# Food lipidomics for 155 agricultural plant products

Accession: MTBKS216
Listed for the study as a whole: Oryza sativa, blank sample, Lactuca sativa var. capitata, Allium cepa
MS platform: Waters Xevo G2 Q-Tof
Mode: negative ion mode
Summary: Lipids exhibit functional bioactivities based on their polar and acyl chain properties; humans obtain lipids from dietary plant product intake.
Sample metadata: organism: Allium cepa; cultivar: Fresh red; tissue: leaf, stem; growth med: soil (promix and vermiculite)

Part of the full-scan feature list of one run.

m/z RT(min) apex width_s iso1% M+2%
749.498 6.59 2.7e2 6 - -
255.825 6.59 2.3e2 4 - -
134.895 6.61 4.9e2 7 - -
842.590 6.62 4.5e2 4 - -
878.670 6.62 2.8e2 4 - -
695.467 6.63 6.6e2 16 - -
670.446 6.63 3.0e2 3 - -
134.034 6.63 2.8e2 3 - -
802.565 6.63 3.4e2 4 - -
127.051 6.63 3.1e2 4 - -
782.684 6.64 6.7e2 3 - -
937.528 6.64 4.7e2 1 - -
914.694 6.64 4.5e2 2 - -
322.714 6.64 3.3e2 11 - -
877.674 6.64 4.6e2 1 - -
142.883 6.64 2.9e2 5 - -
819.541 6.64 2.3e2 3 - -
570.501 6.65 3.1e2 3 - -
951.504 6.65 2.9e2 2 - -
826.558 6.65 2.8e2 2 - -
879.660 6.65 2.2e2 4 - -
958.674 6.65 2.2e2 2 - -
555.478 6.65 2.0e2 4 - -
1442.895 6.65 2.0e2 6 - -
199.805 6.66 7.5e2 2 - -
159.978 6.66 4.2e2 2 - -
106.040 6.66 3.7e2 2 - -
896.659 6.66 3.6e2 3 - -
1465.921 6.66 2.8e2 1 - -
1445.914 6.66 7.2e2 2 - -
747.495 6.66 2.5e2 2 - -
1445.944 6.67 5.0e2 3 - -
123.056 6.67 3.0e2 1 - -
878.612 6.67 2.3e2 3 - -
485.282 6.67 5.0e2 2 - -
320.719 6.67 2.3e2 3 - -
101.936 6.68 6.3e2 2 - -
827.708 6.68 5.1e2 3 - -
195.811 6.68 6.8e2 9 - -
938.533 6.68 4.0e2 3 67 -
914.691 6.68 3.0e2 2 - -
615.526 6.68 2.0e2 2 - -
261.890 6.68 2.0e2 2 - -
644.557 6.69 3.0e2 2 - -
914.707 6.70 4.5e2 2 - -
857.639 6.70 2.3e2 2 - -
631.547 6.71 8.3e2 1 - -
144.884 6.71 3.5e2 3 - -
187.939 6.71 2.2e2 3 - -
195.812 6.71 6.2e2 5 - -
142.882 6.71 7.8e2 2 - -
842.597 6.71 5.4e2 3 - -
851.626 6.71 3.4e2 2 - -
555.476 6.71 2.4e2 1 - -
693.446 6.72 5.2e2 3 - -
938.550 6.72 4.3e2 2 - -
912.597 6.72 2.4e2 3 - -
802.551 6.72 5.0e2 4 - -
106.042 6.72 2.6e2 3 - -
952.514 6.73 4.3e2 1 - -
107.025 6.73 3.2e2 3 - -
199.803 6.73 5.1e2 2 - -
868.681 6.73 3.5e2 3 - -
673.484 6.73 3.0e2 3 - -
124.057 6.73 2.6e2 2 - -
164.836 6.74 2.6e2 2 - -
842.587 6.75 6.5e2 4 44 -
586.533 6.75 4.5e2 2 - -
1467.942 6.75 2.2e2 2 - -
174.959 6.75 2.2e2 3 - -
451.458 6.75 7.9e2 2 - -
257.819 6.75 5.2e2 3 - -
123.057 6.75 2.2e2 3 - -
1301.863 6.75 2.1e2 2 99 -
587.510 6.75 5.6e2 2 - -
255.821 6.75 5.3e2 4 - -
854.665 6.75 4.0e2 5 - -
451.452 6.76 8.5e2 5 - -
863.664 6.76 6.9e2 3 - -
869.562 6.76 6.0e2 4 - -
619.479 6.76 4.7e2 2 - -
699.491 6.76 4.0e2 2 - -
261.892 6.76 2.5e2 4 - -
851.614 6.76 2.0e2 2 - -
1447.971 6.77 8.1e2 1 - -
1300.876 6.77 5.3e2 2 - -
177.904 6.77 4.8e2 3 - -
1467.906 6.77 4.6e2 2 - -
914.670 6.77 3.7e2 3 - -
856.709 6.77 3.6e2 1 - -
691.438 6.77 3.5e2 5 60 -
162.840 6.77 2.6e2 1 - -
139.008 6.77 2.0e2 2 - -
976.546 6.77 3.8e2 3 - -
820.547 6.77 2.9e2 2 - -
929.497 6.77 2.9e2 3 - -
857.609 6.77 2.9e2 3 - -
116.924 6.77 2.4e2 5 - -
723.484 6.78 5.5e2 3 - -
968.501 6.78 2.5e2 1 - -
927.515 6.78 6.1e2 2 33 -
697.472 6.78 5.1e2 4 - -
905.692 6.78 4.1e2 2 - -
827.702 6.78 4.0e2 2 - -
952.509 6.78 3.9e2 2 - -
802.703 6.78 2.8e2 1 - -
187.937 6.78 7.8e2 3 - -
913.716 6.78 7.4e2 3 - -
693.453 6.78 6.9e2 5 - -
142.884 6.78 3.4e2 2 - -
182.837 6.78 3.1e2 2 - -
136.049 6.78 2.9e2 3 - -
915.725 6.78 2.6e2 3 - -
223.841 6.78 2.0e2 4 - -
257.818 6.79 5.9e2 2 - -
855.713 6.79 5.1e2 2 - -
863.681 6.79 4.9e2 3 - -
505.497 6.79 4.8e2 3 - -
809.499 6.79 3.8e2 2 - -
673.477 6.79 3.4e2 4 - -
134.033 6.79 2.0e2 3 - -
827.720 6.79 2.0e2 4 - -
903.674 6.79 7.3e2 2 - -
891.688 6.79 6.5e2 4 55 40
918.709 6.79 5.5e2 2 - -
904.702 6.79 5.1e2 2 - -
864.674 6.79 3.9e2 2 - -
886.563 6.79 3.7e2 4 - -
771.680 6.79 2.0e2 3 - -
631.542 6.80 6.4e2 2 - -
952.524 6.80 5.6e2 5 - -
940.535 6.80 5.5e2 2 - -
255.825 6.80 6.3e2 6 - -
889.696 6.80 4.5e2 3 - -
612.533 6.80 4.2e2 4 - -
1468.939 6.80 4.0e2 2 - -
930.690 6.80 3.2e2 3 - -
843.579 6.80 2.9e2 4 - -
561.447 6.80 2.0e2 2 - -
620.485 6.80 2.0e2 4 - -
601.523 6.81 6.3e2 3 - -
506.502 6.81 3.0e2 2 - -
774.677 6.81 4.9e2 5 - -
157.931 6.81 4.5e2 3 - -
694.448 6.81 3.9e2 2 - -
826.571 6.81 2.8e2 3 - -
800.548 6.81 2.6e2 2 - -
1441.912 6.81 2.6e2 2 - -
134.895 6.81 2.6e2 4 - -
199.803 6.81 4.3e2 2 - -
801.686 6.81 3.4e2 1 - -
101.935 6.81 2.9e2 2 - -
148.052 6.81 2.1e2 2 - -
515.471 6.82 5.6e2 3 - -
182.838 6.82 5.2e2 1 - -
723.475 6.82 4.4e2 2 - -
903.697 6.82 4.1e2 1 - -
144.882 6.82 4.1e2 7 - -
856.612 6.82 2.8e2 2 - -
651.501 6.82 2.4e2 2 - -
826.720 6.82 4.7e2 2 - -
640.321 6.82 4.5e2 2 - -
137.898 6.82 2.6e2 2 - -
607.562 6.83 7.0e2 2 - -
642.334 6.83 4.5e2 2 - -
642.323 6.83 6.6e2 3 - -
560.431 6.83 5.1e2 2 - -
776.364 6.83 2.1e2 4 - -
1468.953 6.84 7.2e2 2 - -
1469.918 6.84 3.8e2 2 - -
320.715 6.84 3.4e2 7 - -
182.835 6.84 2.2e2 7 - -
257.823 6.85 2.9e2 2 - -
926.617 6.85 2.4e2 5 - -
1061.797 6.85 2.4e2 6 - -
162.845 6.87 3.4e2 5 - -
925.626 6.88 3.4e2 4 - -
819.532 6.88 2.9e2 5 - -
137.009 6.88 2.8e2 6 - -
101.936 6.88 2.8e2 7 - -
134.034 6.88 2.1e2 2 - -
871.619 6.89 4.7e2 7 - -
115.923 6.89 2.2e2 7 - -
180.843 6.91 7.9e2 5 - -
631.528 6.91 4.8e2 4 - -
1060.832 6.91 2.7e2 3 - -
585.456 6.91 2.3e2 5 - -
693.448 6.92 3.0e2 9 - -
120.057 6.92 2.2e2 5 - -
485.284 6.92 2.0e2 5 - -
952.507 6.93 3.8e2 3 - -
951.531 6.93 3.6e2 8 - -
187.940 6.94 3.9e2 7 - -
101.932 6.95 2.5e2 5 - -
1543.898 6.96 3.2e2 2 - -
160.846 6.96 2.7e2 9 - -
671.468 6.96 8.2e2 8 - -
748.624 6.96 4.4e2 3 - -
255.822 6.96 2.6e2 9 - -
603.571 6.96 2.6e2 3 - -
